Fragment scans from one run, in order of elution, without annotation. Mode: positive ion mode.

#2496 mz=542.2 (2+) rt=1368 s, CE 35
{281.0 / 6; 411.4 / 100; 412.0 / 27}

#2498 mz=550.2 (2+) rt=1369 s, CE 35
{418.5 / 6; 419.6 / 100; 576.9 / 25; 577.9 / 6}

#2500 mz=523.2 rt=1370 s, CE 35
{201.0 / 13; 261.9 / 16; 324.9 / 100; 393.0 / 12; 423.2 / 29; 423.7 / 81; 424.1 / 55; 424.8 / 12; 425.1 / 8; 449.4 / 9; 481.6 / 18; 481.8 / 21; 491.0 / 13; 513.6 / 15}

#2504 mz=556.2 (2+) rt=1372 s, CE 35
{234.8 / 12; 388.3 / 12; 423.6 / 21; 424.4 / 100; 424.9 / 57; 425.3 / 64; 426.1 / 15; 586.8 / 41; 587.8 / 14; 588.8 / 21; 613.7 / 29; 614.1 / 11; 614.8 / 16; 615.8 / 20}

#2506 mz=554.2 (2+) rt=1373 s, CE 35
{234.7 / 6; 373.9 / 17; 374.2 / 8; 387.3 / 13; 423.4 / 100; 424.7 / 8; 424.9 / 8; 425.6 / 6; 485.7 / 7; 485.9 / 7; 584.9 / 47; 585.9 / 6; 611.7 / 37; 612.8 / 9}

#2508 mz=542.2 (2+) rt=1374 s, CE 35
{281.0 / 7; 411.5 / 100; 411.9 / 30}

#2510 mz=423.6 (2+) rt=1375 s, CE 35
{144.9 / 16; 162.9 / 26; 234.8 / 19; 262.0 / 20; 373.9 / 34; 374.4 / 8; 387.4 / 35; 485.9 / 5; 539.7 / 8; 584.8 / 90; 585.8 / 12; 610.7 / 5; 611.8 / 100; 612.8 / 15}

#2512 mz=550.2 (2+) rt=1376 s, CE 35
{418.3 / 8; 418.5 / 9; 419.5 / 100; 420.7 / 8; 577.0 / 24}

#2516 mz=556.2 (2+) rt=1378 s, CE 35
{234.9 / 14; 374.9 / 17; 375.8 / 13; 388.3 / 14; 424.3 / 100; 424.9 / 78; 425.3 / 67; 426.3 / 15; 586.9 / 38; 587.9 / 20; 588.8 / 24; 613.7 / 33; 614.8 / 16; 615.7 / 21}

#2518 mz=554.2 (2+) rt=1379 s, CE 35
{234.6 / 10; 234.8 / 9; 373.6 / 8; 373.9 / 20; 374.3 / 8; 387.2 / 8; 387.4 / 14; 423.4 / 100; 423.8 / 48; 424.3 / 15; 424.4 / 16; 485.9 / 9; 584.9 / 58; 611.7 / 39}

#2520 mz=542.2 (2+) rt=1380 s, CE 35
{281.0 / 6; 411.5 / 100; 411.9 / 30; 736.4 / 5}

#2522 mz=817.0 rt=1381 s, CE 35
{241.9 / 8; 343.9 / 11; 344.1 / 6; 345.9 / 18; 347.8 / 7; 437.9 / 48; 438.9 / 10; 439.9 / 100; 440.9 / 13; 441.8 / 39; 457.5 / 8; 531.9 / 6; 533.8 / 15; 535.9 / 7}

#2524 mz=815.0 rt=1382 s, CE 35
{241.9 / 10; 243.9 / 4; 343.9 / 21; 345.8 / 13; 347.9 / 4; 437.9 / 68; 438.9 / 19; 439.9 / 100; 440.7 / 8; 441.9 / 23; 457.5 / 8; 531.8 / 8; 533.8 / 13; 619.0 / 7}

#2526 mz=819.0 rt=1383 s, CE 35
{343.9 / 9; 345.9 / 12; 347.9 / 15; 437.9 / 14; 439.9 / 100; 440.9 / 24; 441.8 / 80; 442.7 / 12; 442.9 / 13; 443.9 / 15; 457.5 / 7; 533.8 / 6; 534.0 / 6; 535.9 / 11}

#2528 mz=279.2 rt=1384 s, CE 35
{144.9 / 17; 162.9 / 40; 179.9 / 81; 181.0 / 5; 232.8 / 5; 234.7 / 11; 262.0 / 100; 263.0 / 10}

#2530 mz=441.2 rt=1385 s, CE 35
{243.0 / 6; 324.9 / 100; 423.8 / 8; 424.0 / 7}

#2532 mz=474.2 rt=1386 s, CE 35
{327.1 / 100; 328.1 / 16; 345.0 / 22; 426.9 / 9; 456.1 / 15}

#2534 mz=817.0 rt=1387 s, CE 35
{242.0 / 7; 343.9 / 10; 345.9 / 22; 347.9 / 8; 437.9 / 32; 438.9 / 8; 439.9 / 100; 440.8 / 19; 441.8 / 39; 443.8 / 5; 457.2 / 5; 457.5 / 5; 533.9 / 11; 618.8 / 9}

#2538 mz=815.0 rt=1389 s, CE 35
{242.0 / 11; 343.9 / 27; 345.9 / 17; 437.9 / 90; 438.7 / 12; 438.9 / 13; 439.9 / 100; 440.8 / 14; 441.0 / 10; 441.9 / 28; 457.5 / 9; 531.8 / 9; 533.9 / 11; 619.0 / 9}

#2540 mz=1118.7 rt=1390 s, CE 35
{661.2 / 12; 811.4 / 16; 908.0 / 14; 938.3 / 14; 1027.9 / 12; 1050.3 / 18; 1072.3 / 21; 1080.6 / 22; 1098.8 / 21; 1099.0 / 20; 1099.7 / 20; 1100.8 / 23; 1101.3 / 100; 1101.8 / 16}

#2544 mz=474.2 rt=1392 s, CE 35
{327.1 / 100; 328.0 / 16; 345.1 / 23; 456.0 / 14}

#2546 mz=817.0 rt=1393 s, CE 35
{241.9 / 7; 243.9 / 6; 343.8 / 11; 345.9 / 16; 347.9 / 7; 437.8 / 46; 438.8 / 10; 439.8 / 100; 440.8 / 19; 441.9 / 41; 442.9 / 6; 443.8 / 9; 533.8 / 12; 618.9 / 6}

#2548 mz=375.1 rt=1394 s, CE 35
{126.9 / 22; 307.8 / 100}

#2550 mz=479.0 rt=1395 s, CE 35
{437.9 / 100; 438.9 / 17; 455.2 / 7; 455.5 / 10}

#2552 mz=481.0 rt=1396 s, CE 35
{438.9 / 16; 439.9 / 100; 440.8 / 14; 457.6 / 9}

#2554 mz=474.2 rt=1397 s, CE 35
{327.1 / 100; 328.0 / 19; 345.0 / 23; 346.0 / 4; 456.1 / 16}

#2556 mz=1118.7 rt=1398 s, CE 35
{407.8 / 22; 870.1 / 20; 906.9 / 22; 987.3 / 33; 1005.2 / 31; 1042.8 / 24; 1055.5 / 27; 1081.5 / 26; 1083.1 / 29; 1099.1 / 36; 1099.7 / 24; 1100.1 / 23; 1101.2 / 81; 1101.4 / 100}

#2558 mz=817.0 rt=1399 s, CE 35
{241.9 / 8; 343.9 / 12; 345.9 / 15; 347.9 / 6; 437.9 / 34; 438.9 / 10; 439.9 / 100; 440.9 / 19; 441.9 / 44; 457.4 / 6; 457.6 / 6; 532.0 / 8; 533.9 / 14; 535.9 / 11}

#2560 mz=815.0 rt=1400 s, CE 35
{241.9 / 8; 344.0 / 15; 345.9 / 22; 437.9 / 86; 438.7 / 11; 438.9 / 11; 439.8 / 100; 440.9 / 8; 441.9 / 22; 457.4 / 5; 531.9 / 10; 533.9 / 10; 617.0 / 7; 619.1 / 8}

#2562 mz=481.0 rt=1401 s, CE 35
{438.9 / 14; 439.9 / 100; 440.9 / 20; 457.4 / 8}

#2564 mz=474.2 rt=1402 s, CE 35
{327.1 / 100; 328.1 / 18; 345.0 / 18; 456.0 / 17}

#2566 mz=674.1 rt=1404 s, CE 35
{233.1 / 52; 233.9 / 6; 234.1 / 10; 295.0 / 8; 296.9 / 100; 297.7 / 10; 298.0 / 17; 299.0 / 51; 314.7 / 10; 316.7 / 6; 437.9 / 10; 439.0 / 7; 439.9 / 35; 441.8 / 14}

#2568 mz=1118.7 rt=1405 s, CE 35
{534.2 / 26; 806.0 / 26; 842.3 / 38; 855.5 / 27; 889.6 / 24; 1054.2 / 36; 1060.3 / 22; 1072.7 / 50; 1081.0 / 30; 1083.0 / 25; 1083.6 / 28; 1099.3 / 28; 1101.3 / 94; 1101.5 / 100}

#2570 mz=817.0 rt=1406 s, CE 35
{241.9 / 10; 343.9 / 14; 345.9 / 16; 347.9 / 7; 437.9 / 35; 438.9 / 13; 439.9 / 100; 440.9 / 18; 441.9 / 44; 443.9 / 7; 457.2 / 7; 533.9 / 14; 535.9 / 6; 619.0 / 8}

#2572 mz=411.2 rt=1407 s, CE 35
{232.0 / 9; 294.9 / 45; 366.8 / 4; 368.8 / 5; 394.1 / 100; 395.1 / 8}

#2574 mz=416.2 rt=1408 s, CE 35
{317.1 / 10; 344.0 / 8; 373.7 / 5; 389.1 / 100; 390.1 / 19}

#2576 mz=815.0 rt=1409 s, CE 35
{242.0 / 7; 343.8 / 18; 345.9 / 18; 437.9 / 86; 438.9 / 23; 439.9 / 100; 440.8 / 9; 441.9 / 30; 455.4 / 8; 457.5 / 9; 531.9 / 14; 532.1 / 11; 533.9 / 14; 619.0 / 7}

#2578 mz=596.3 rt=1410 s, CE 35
{237.0 / 72; 398.9 / 100; 416.6 / 14; 416.9 / 10}

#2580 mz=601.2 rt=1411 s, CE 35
{259.0 / 28; 421.1 / 18; 423.1 / 100; 424.1 / 21; 425.2 / 4; 439.1 / 8; 467.9 / 4; 555.0 / 5; 555.7 / 9}

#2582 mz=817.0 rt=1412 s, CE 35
{241.9 / 10; 343.7 / 6; 344.0 / 9; 345.9 / 14; 347.8 / 5; 437.9 / 41; 438.8 / 7; 439.9 / 100; 440.9 / 17; 441.9 / 35; 442.9 / 5; 457.4 / 7; 533.9 / 10; 619.0 / 6}

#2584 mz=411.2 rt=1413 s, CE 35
{232.0 / 6; 294.9 / 50; 394.0 / 100; 395.1 / 9}

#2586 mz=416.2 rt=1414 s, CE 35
{284.1 / 4; 317.1 / 10; 344.1 / 7; 389.1 / 100; 390.1 / 17}

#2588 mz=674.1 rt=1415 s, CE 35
{233.1 / 61; 234.0 / 10; 295.0 / 9; 297.0 / 100; 298.1 / 24; 299.0 / 55; 314.8 / 8; 438.8 / 9; 439.9 / 28; 441.0 / 10; 441.7 / 11; 442.0 / 15; 655.4 / 6; 655.9 / 9}

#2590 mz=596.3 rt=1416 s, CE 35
{237.0 / 73; 398.9 / 100; 416.7 / 9}

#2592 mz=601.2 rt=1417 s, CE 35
{259.0 / 27; 421.0 / 19; 422.1 / 5; 423.1 / 100; 424.1 / 17; 438.9 / 4; 439.2 / 7}

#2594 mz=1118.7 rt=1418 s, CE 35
{723.0 / 18; 819.1 / 21; 842.9 / 18; 908.4 / 16; 910.2 / 18; 921.4 / 18; 1038.2 / 15; 1056.5 / 15; 1059.1 / 22; 1079.2 / 17; 1099.9 / 15; 1100.6 / 24; 1101.3 / 100; 1101.9 / 22}

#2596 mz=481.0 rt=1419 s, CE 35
{438.8 / 13; 439.8 / 100; 440.9 / 15; 457.4 / 9}

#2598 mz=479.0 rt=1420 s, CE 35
{437.9 / 100; 438.9 / 18; 455.0 / 4; 455.3 / 6; 455.6 / 6}

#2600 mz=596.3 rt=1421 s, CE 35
{236.7 / 18; 236.9 / 60; 398.1 / 11; 398.9 / 100; 434.0 / 11; 548.7 / 7; 548.9 / 7; 554.8 / 9; 556.1 / 8; 563.0 / 11; 576.9 / 9; 577.8 / 10; 578.7 / 8; 583.4 / 7}

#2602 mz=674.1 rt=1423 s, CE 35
{233.1 / 51; 234.1 / 12; 295.1 / 15; 297.0 / 100; 298.0 / 22; 299.0 / 42; 438.0 / 7; 438.8 / 7; 439.9 / 36; 440.9 / 7; 441.9 / 16; 511.0 / 12; 646.9 / 7; 656.2 / 9}

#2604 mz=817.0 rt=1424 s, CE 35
{242.0 / 5; 343.8 / 7; 345.9 / 18; 437.9 / 43; 438.8 / 6; 439.0 / 6; 439.9 / 100; 440.9 / 18; 441.8 / 38; 457.3 / 5; 457.8 / 6; 533.9 / 14; 619.0 / 5; 786.4 / 8}

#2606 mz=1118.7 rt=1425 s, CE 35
{421.1 / 27; 699.9 / 17; 723.3 / 20; 821.8 / 28; 898.8 / 17; 918.7 / 26; 938.8 / 21; 1071.8 / 17; 1074.3 / 26; 1095.2 / 18; 1099.3 / 18; 1100.1 / 29; 1100.8 / 31; 1101.5 / 100}

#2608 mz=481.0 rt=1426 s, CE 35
{438.8 / 13; 439.9 / 100; 440.9 / 15; 457.5 / 10}

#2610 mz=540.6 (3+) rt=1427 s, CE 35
{379.0 / 6; 491.2 / 15; 491.9 / 6; 497.7 / 10; 509.4 / 10; 521.9 / 4; 522.8 / 5; 525.6 / 9; 679.7 / 6; 736.3 / 86; 736.7 / 100; 737.2 / 31; 737.7 / 7}

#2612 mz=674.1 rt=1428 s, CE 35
{219.0 / 6; 233.1 / 48; 234.0 / 7; 234.2 / 7; 295.0 / 14; 297.0 / 100; 298.0 / 25; 299.0 / 60; 316.8 / 7; 437.8 / 7; 439.9 / 28; 441.9 / 14; 511.1 / 9; 628.8 / 6}

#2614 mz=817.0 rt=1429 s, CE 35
{242.1 / 12; 343.8 / 14; 345.9 / 20; 346.1 / 18; 347.8 / 12; 437.9 / 46; 438.9 / 15; 439.9 / 100; 440.9 / 21; 441.9 / 56; 442.8 / 11; 457.4 / 13; 534.0 / 20; 619.0 / 13}

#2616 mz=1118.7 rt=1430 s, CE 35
{702.0 / 15; 734.2 / 17; 794.2 / 17; 841.1 / 16; 1026.3 / 23; 1038.8 / 14; 1041.4 / 20; 1061.8 / 14; 1069.5 / 21; 1072.3 / 25; 1099.6 / 14; 1100.5 / 26; 1101.1 / 33; 1101.4 / 100}

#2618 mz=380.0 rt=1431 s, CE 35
{309.8 / 11; 310.9 / 37; 311.9 / 100; 312.8 / 13}

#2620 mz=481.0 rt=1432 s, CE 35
{438.9 / 12; 439.9 / 100; 440.9 / 14; 457.1 / 6; 457.4 / 7; 457.7 / 6}

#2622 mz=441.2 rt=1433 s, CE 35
{261.8 / 5; 262.2 / 6; 324.8 / 100; 398.8 / 5; 399.8 / 7; 422.0 / 4; 423.3 / 23; 423.8 / 30}

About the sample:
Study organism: Lotus japonicus
Instrument: LTQ-FT (Thermo Fisher Scientific)
This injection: tissue: stem; organism: Lotus japonicus; ecotype: MG-20
Data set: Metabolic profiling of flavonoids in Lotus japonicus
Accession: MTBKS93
